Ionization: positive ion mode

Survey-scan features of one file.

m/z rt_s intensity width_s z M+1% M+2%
120.336 115 1.7e4 1 - - -
267.029 115 1.4e4 2 - - -
333.990 115 1.4e4 3 1 12 -
102.046 115 1.1e4 2 - - -
91.053 115 1.0e4 2 1 8 -
188.068 115 9.5e3 2 - - -
204.034 115 9.1e3 2 1 9 -
119.071 115 8.6e3 2 - - -
234.059 115 7.9e3 2 1 22 -
93.069 115 6.5e3 2 - - -
453.064 115 6.3e3 2 1 21 -
245.061 115 5.6e3 3 - - -
77.038 115 5.5e3 2 - - -
339.068 115 3.5e3 34 - - -
393.027 115 3.3e3 3 - - -
210.051 115 4.1e3 2 - - -
550.119 115 9.9e3 2 1 20 -
439.597 115 8.4e3 2 - - -
458.572 115 5.6e3 2 - - -
573.145 116 1.7e4 2 1 20 5
152.055 116 1.4e4 3 - - -
589.138 116 7.2e3 2 1 23 -
314.047 116 3.8e3 2 - - -
306.049 116 1.7e4 2 2 23 -
462.103 116 1.1e4 2 1 15 -
287.076 116 4.9e3 2 - - -
315.056 116 4.7e3 2 2 25 -
617.203 116 1.5e4 1 1 21 -
440.092 116 7.0e3 3 2 32 -
236.070 116 6.4e3 4 - - -
459.063 116 4.6e3 2 - - -
367.148 117 1.0e4 2 1 15 -
587.620 117 4.0e3 2 3 61 -
440.965 117 4.5e3 2 2 41 -
401.213 117 4.3e3 2 - - -
441.215 117 3.5e3 2 - - -
459.600 117 3.3e3 1 2 38 -
240.102 118 4.4e3 3 - - -
250.093 118 2.9e4 2 1 11 -
263.593 118 1.3e4 3 2 23 -
574.129 119 9.4e3 2 - - -
306.543 119 4.1e3 2 - - -
305.086 119 9.3e3 2 1 14 -
534.216 119 6.3e3 2 2 53 -
282.119 119 6.2e3 2 - - -
265.080 119 4.4e3 3 - - -
523.226 119 4.2e3 2 2 48 -
368.972 119 4.1e3 2 - - -
368.722 120 4.1e3 2 2 50 -
236.070 121 6.0e3 3 - - -
364.873 121 4.3e3 2 3 56 -
195.962 121 3.6e3 43 - - -
88.954 121 2.2e4 2 - - -
280.097 121 9.4e3 2 - - -
318.875 121 8.8e3 2 - - -
350.835 121 8.3e3 2 - - -
231.907 121 8.0e3 32 - - -
88.023 121 7.7e3 1 - - -
151.035 121 6.6e3 115 - - -
77.039 121 6.3e3 1 - - -
100.112 121 5.6e3 1 - - -
458.859 121 3.9e3 3 - - -
239.966 121 6.8e3 11 - - -
271.916 121 4.1e3 8 - - -
182.985 121 3.2e3 88 - - -
348.102 122 8.5e3 2 - - -
427.225 122 4.0e3 2 2 42 -
315.677 122 3.5e3 2 - - -
472.239 123 1.8e4 2 - - -
255.598 123 4.1e3 2 - - -
273.061 123 3.5e3 2 - - -
282.907 124 3.2e3 10 - - -
276.181 124 4.7e3 2 - - -
257.979 125 1.3e4 4 - - -
202.013 125 6.8e3 11 - - -
271.913 126 3.5e3 2 - - -
242.100 127 2.2e4 2 - - -
195.122 127 1.3e4 2 - - -
299.091 127 9.7e3 2 1 13 -
317.101 127 9.5e3 2 - - -
276.075 127 7.6e3 2 - - -
150.049 127 7.2e3 2 2 16 -
233.077 127 7.1e3 2 - - -
129.535 127 5.8e3 2 - - -
138.542 127 5.3e3 2 - - -
388.020 127 5.2e3 2 - - -
550.274 127 3.5e3 2 - - -
252.074 128 9.6e3 2 - - -
247.128 130 9.9e3 2 - - -
236.073 130 6.0e3 11 - - -
347.191 130 3.5e3 2 - - -
510.716 131 5.6e3 2 2 55 -
257.975 132 1.2e4 3 - - -
118.122 132 7.7e3 23 - - -
257.979 132 1.2e4 6 - - -
220.023 132 7.0e3 27 - - -
207.112 132 6.3e3 2 - - -
201.043 132 4.0e3 2 - - -
410.724 132 3.3e3 2 2 50 -
185.022 132 1.5e4 84 - - -
202.014 132 7.5e3 94 - - -
139.018 133 1.4e4 140 - - -
236.992 133 3.3e3 3 - - -
282.903 133 3.3e3 14 - - -
128.019 133 2.2e4 103 - - -
227.174 133 6.4e3 3 - - -
249.155 134 1.6e4 2 - - -
297.168 134 1.3e4 2 2 34 -
228.100 134 7.1e3 2 2 25 -
365.212 134 2.2e4 2 2 35 -
384.185 134 3.5e3 2 2 41 -
302.195 135 2.0e4 2 1 17 -
485.359 135 9.2e3 2 1 27 -
243.181 135 4.1e3 2 - - -
391.227 136 5.3e3 3 3 70 -
206.047 136 3.2e3 2 - - -
274.965 137 4.8e3 19 - - -
257.975 137 1.2e4 1 - - -
326.098 137 3.8e3 2 - - -
257.979 138 1.2e4 5 - - -
239.149 138 1.2e4 3 1 11 -
262.133 138 8.7e3 3 1 18 -
201.109 138 6.1e3 2 - - -
277.103 138 3.4e3 1 - - -
136.061 138 1.5e4 4 - - -
360.019 138 6.6e3 5 1 16 47
320.078 138 5.6e3 3 - - -
588.817 138 4.6e3 3 2 36 -
571.306 138 3.3e3 3 - - -
571.059 138 4.6e3 2 - - -
544.056 138 3.4e3 2 - - -
588.565 138 3.4e3 3 2 82 -
570.808 138 3.3e3 2 2 111 -
592.507 139 6.4e3 3 - - -
592.708 139 5.0e3 3 - - -
230.138 139 4.7e3 6 - - -
353.218 139 4.0e3 3 - - -
447.989 140 1.3e4 2 2 52 -
448.240 140 1.1e4 2 - - -
525.606 140 4.2e3 2 3 86 -
346.222 140 1.3e4 2 1 17 -
596.983 140 1.0e4 2 3 99 -
276.181 140 3.7e3 2 - - -
615.125 140 3.5e3 3 - - -
243.184 140 2.8e4 3 2 27 -
243.682 140 7.0e3 2 - - -
229.152 140 4.4e3 6 - - -
205.097 141 2.9e4 2 1 12 -
170.060 141 1.9e4 2 1 12 -
289.049 141 1.7e4 2 1 13 -
159.091 141 1.3e4 2 - - -
622.328 141 1.3e4 2 - - -
117.057 141 1.0e4 2 - - -
132.080 141 9.9e3 2 - - -
115.053 141 9.2e3 2 1 16 -
622.076 141 8.9e3 3 2 95 -
130.065 141 7.9e3 2 - - -
227.078 141 7.5e3 2 - - -
373.002 141 6.8e3 2 - - -
306.039 141 6.6e3 2 - - -
498.063 141 6.3e3 3 - - -
142.064 141 6.3e3 2 - - -
243.044 141 5.8e3 2 - - -
302.079 141 5.2e3 3 - - -
498.264 141 5.0e3 3 - - -
284.071 141 4.9e3 2 - - -
622.828 141 4.4e3 3 - - -
497.865 141 4.2e3 3 - - -
178.133 141 3.8e3 3 - - -
590.314 142 9.0e3 3 - - -
439.241 142 6.8e3 2 3 74 -
654.342 142 6.8e3 2 - - -
590.060 142 5.6e3 3 2 89 -
654.089 142 4.4e3 2 2 98 -
708.361 142 1.8e4 2 1 7 -
708.106 142 1.2e4 2 2 114 -
566.889 142 1.2e4 2 - - -
567.090 142 9.5e3 2 - - -
566.689 142 8.9e3 2 - - -
708.860 142 7.2e3 2 - - -
567.292 142 4.8e3 3 - - -
717.847 142 4.5e3 3 2 63 -
574.480 142 4.4e3 3 - - -
529.276 142 3.7e3 3 - - -
529.025 142 3.5e3 4 2 65 -
640.087 142 3.3e3 2 - - -
236.073 142 4.4e3 3 - - -
386.627 143 7.7e3 2 2 30 -
734.304 143 7.5e3 2 1 36 -
577.259 143 3.0e4 2 1 25 6
441.332 143 1.0e4 2 - - -
221.169 143 7.6e3 2 2 26 -
297.169 143 4.0e3 3 2 33 -
682.371 143 7.6e3 2 3 72 -
718.041 143 4.3e3 2 3 109 -
114.091 143 4.2e3 2 - - -
682.040 143 8.6e3 2 3 105 -
281.113 143 4.2e3 2 - - -
509.607 144 3.3e3 2 3 72 -
692.045 144 7.1e3 2 3 119 -
437.261 144 8.6e3 2 2 53 -
618.815 144 4.3e3 2 2 38 -
590.301 144 4.2e3 3 1 17 -
472.925 145 8.3e3 2 3 79 -
597.310 145 5.3e3 2 3 87 -
276.181 145 3.9e3 3 - - -
590.053 145 4.1e3 3 - - -
624.316 145 3.5e3 2 3 89 -
261.143 145 9.2e3 2 - - -
281.055 145 4.0e3 2 - - -
676.335 146 8.2e3 2 - - -
676.084 146 5.6e3 2 2 100 -
339.163 146 4.4e3 2 - - -
283.175 146 1.4e4 2 1 13 -
529.789 147 1.1e4 2 2 56 -
686.317 147 4.6e3 3 1 36 -
155.155 147 8.5e3 3 1 10 -
282.903 147 3.6e3 10 - - -
316.212 148 1.1e4 2 1 14 -
155.152 148 9.2e3 3 1 9 -
201.111 148 3.4e3 3 - - -
271.916 148 4.2e3 15 - - -
201.108 148 3.4e3 3 - - -
129.979 148 3.4e3 86 - - -
257.975 149 1.1e4 3 - - -
301.118 149 1.3e4 3 1 14 7
197.172 149 1.0e4 115 - - -
118.122 149 7.3e3 61 - - -
462.705 149 4.3e3 2 2 47 -
274.965 149 4.5e3 9 - - -
384.770 150 1.2e4 2 2 46 -
520.240 150 6.2e3 3 3 83 -
760.882 150 6.2e3 3 2 87 -
174.021 150 4.3e3 1 - - -
268.656 151 6.5e3 2 - - -
88.953 151 2.2e4 1 - - -
88.022 151 8.3e3 1 - - -
280.098 151 8.1e3 1 - - -
368.846 151 5.1e3 3 - - -
271.916 151 3.7e3 14 - - -
167.012 152 2.2e4 115 - - -
585.373 152 8.1e3 2 1 35 -
597.303 152 4.3e3 3 3 78 -
218.151 152 6.5e3 83 - - -
282.903 152 4.3e3 9 - - -
145.001 152 3.5e3 18 - - -
765.369 152 7.4e3 2 2 73 -
523.233 152 5.7e3 2 3 82 -
392.676 152 4.1e3 2 2 54 -
392.928 152 3.7e3 2 2 25 -
295.126 153 4.1e3 2 - - -
239.966 153 9.9e3 26 1 18 -
272.933 153 9.4e3 10 - - -
70.012 153 5.7e3 122 - - -
820.899 153 4.0e3 2 2 80 -
396.871 153 3.6e3 2 3 60 -
327.200 153 1.9e4 2 1 15 -
344.227 153 1.5e4 2 1 15 -
279.092 153 6.8e3 26 - - -
130.158 153 5.7e3 3 - - -
365.154 154 3.6e3 2 - - -
257.979 154 1.1e4 21 - - -
600.110 154 8.5e3 3 - - -
500.264 154 7.4e3 2 3 64 -
600.311 154 7.4e3 2 - - -
599.910 154 5.0e3 2 1 21 -
500.094 154 4.7e3 2 3 126 -
600.514 154 4.3e3 2 - - -
623.122 154 4.0e3 2 - - -
622.919 154 4.0e3 2 - - -
749.887 154 3.5e3 2 - - -
519.266 154 3.3e3 3 3 57 -
637.306 154 4.1e3 3 3 92 -
236.999 154 3.4e3 2 - - -
231.907 155 5.3e3 4 - - -
147.090 155 5.1e3 3 - - -
644.632 155 4.0e3 2 3 84 -
358.197 155 5.3e3 2 - - -
719.072 156 4.5e3 3 - - -
719.215 156 3.7e3 3 - - -
246.170 156 6.3e3 2 - - -
718.928 156 5.2e3 3 - - -
838.414 156 5.0e3 3 3 99 -
627.829 156 3.9e3 2 3 74 -
629.191 156 3.7e3 2 - - -
718.783 156 3.6e3 2 - - -
629.315 156 3.4e3 2 - - -
661.059 156 2.7e4 2 - - -
771.069 156 2.4e4 3 - - -
578.429 156 2.1e4 2 - - -
792.406 156 2.0e4 3 - - -
594.310 156 1.7e4 3 - - -
679.498 156 1.6e4 2 - - -
578.553 156 1.6e4 2 - - -
924.877 156 1.4e4 2 - - -
594.182 156 1.3e4 3 2 52 -
660.487 156 1.3e4 2 1 30 -
950.289 156 1.3e4 2 - - -
770.400 156 1.3e4 2 1 55 -
924.477 156 1.3e4 2 1 25 -
678.781 156 1.1e4 3 1 34 -
925.078 156 9.7e3 3 - - -
950.090 156 9.0e3 3 1 30 -
679.639 156 7.8e3 3 - - -
777.057 156 6.8e3 2 - - -
831.752 156 6.6e3 3 3 96 -
578.052 156 6.4e3 2 - - -
925.278 156 5.7e3 3 - - -
798.401 156 5.5e3 3 - - -
619.320 156 5.4e3 3 - - -
776.888 156 5.2e3 2 3 134 -
924.278 156 5.1e3 3 - - -
950.890 156 5.1e3 2 - - -
578.804 156 5.0e3 2 - - -
932.466 156 4.8e3 2 - - -
932.266 156 4.8e3 2 - - -
958.080 156 4.8e3 2 - - -
695.358 156 4.7e3 3 - - -
957.878 156 4.6e3 2 - - -
599.783 156 4.6e3 3 2 62 -
777.387 156 4.3e3 3 - - -
831.586 156 4.2e3 3 3 179 -
932.065 156 4.0e3 3 - - -
627.994 156 3.9e3 3 - - -
998.499 156 3.8e3 3 - - -
715.071 156 3.8e3 3 - - -
932.666 156 3.4e3 3 - - -
618.942 156 3.4e3 3 2 76 -
679.352 157 2.6e4 2 - - -
834.410 157 2.6e4 3 1 7 -
791.911 157 2.3e4 3 3 132 -
578.303 157 2.2e4 2 - - -
834.245 157 2.1e4 2 3 121 -
792.412 157 2.0e4 3 - - -
994.104 157 2.0e4 3 - - -
834.746 157 1.9e4 3 - - -
594.435 157 1.7e4 2 - - -
578.179 157 1.7e4 2 2 45 -
621.070 157 1.6e4 2 1 18 -
621.822 157 1.6e4 2 - - -
924.677 157 1.6e4 2 - - -
661.202 157 1.5e4 2 - - -
670.921 157 1.3e4 2 - - -
594.560 157 1.3e4 3 - - -
715.355 157 1.3e4 3 - - -
993.103 157 1.2e4 3 - - -
782.571 157 1.2e4 2 - - -
715.501 157 1.1e4 2 - - -
671.066 157 1.1e4 3 - - -
950.490 157 1.1e4 2 - - -
670.779 157 1.0e4 2 1 20 -
661.347 157 1.0e4 2 - - -
715.213 157 9.0e3 2 - - -
791.743 157 9.0e3 2 1 80 -
715.643 157 8.9e3 3 - - -
694.927 157 8.0e3 3 - - -
782.906 157 8.0e3 2 - - -
950.690 157 7.8e3 3 - - -
695.072 157 7.7e3 3 - - -
671.208 157 7.6e3 2 - - -
834.078 157 7.4e3 2 - - -
642.620 157 7.3e3 2 - - -
587.307 157 7.0e3 2 - - -
835.081 157 6.8e3 2 - - -
621.948 157 6.7e3 3 - - -
695.217 157 6.6e3 2 - - -
715.786 157 6.4e3 2 - - -
587.178 157 6.3e3 2 - - -
594.062 157 6.0e3 2 - - -
998.098 157 5.7e3 3 - - -
694.786 157 5.6e3 2 - - -
997.898 157 5.6e3 3 - - -
587.059 157 5.5e3 2 2 57 -
619.067 157 5.2e3 3 - - -
998.297 157 5.2e3 3 - - -
671.352 157 5.1e3 3 - - -
619.194 157 5.0e3 3 - - -
552.507 157 4.9e3 2 - - -
798.233 157 4.8e3 3 3 116 -
938.888 157 4.5e3 2 - - -
587.435 157 4.5e3 3 - - -
832.246 157 4.4e3 3 - - -
939.084 157 4.2e3 2 - - -
840.572 157 4.2e3 3 3 169 -
997.699 157 4.2e3 2 1 59 -
841.073 157 4.1e3 3 - - -
782.238 157 4.0e3 2 1 67 -
552.396 157 4.0e3 3 3 61 -
798.735 157 3.9e3 2 - - -
949.888 157 3.6e3 3 - - -
715.930 157 3.6e3 2 - - -
552.285 157 3.3e3 2 3 93 -
957.676 157 3.2e3 3 - - -
652.806 157 1.4e4 2 2 58 -
782.404 157 8.7e3 2 3 118 -
642.480 157 8.0e3 2 - - -
642.338 157 7.8e3 2 - - -
749.392 157 7.0e3 3 - - -
840.740 157 6.1e3 3 2 51 -
749.224 157 5.7e3 3 3 109 -
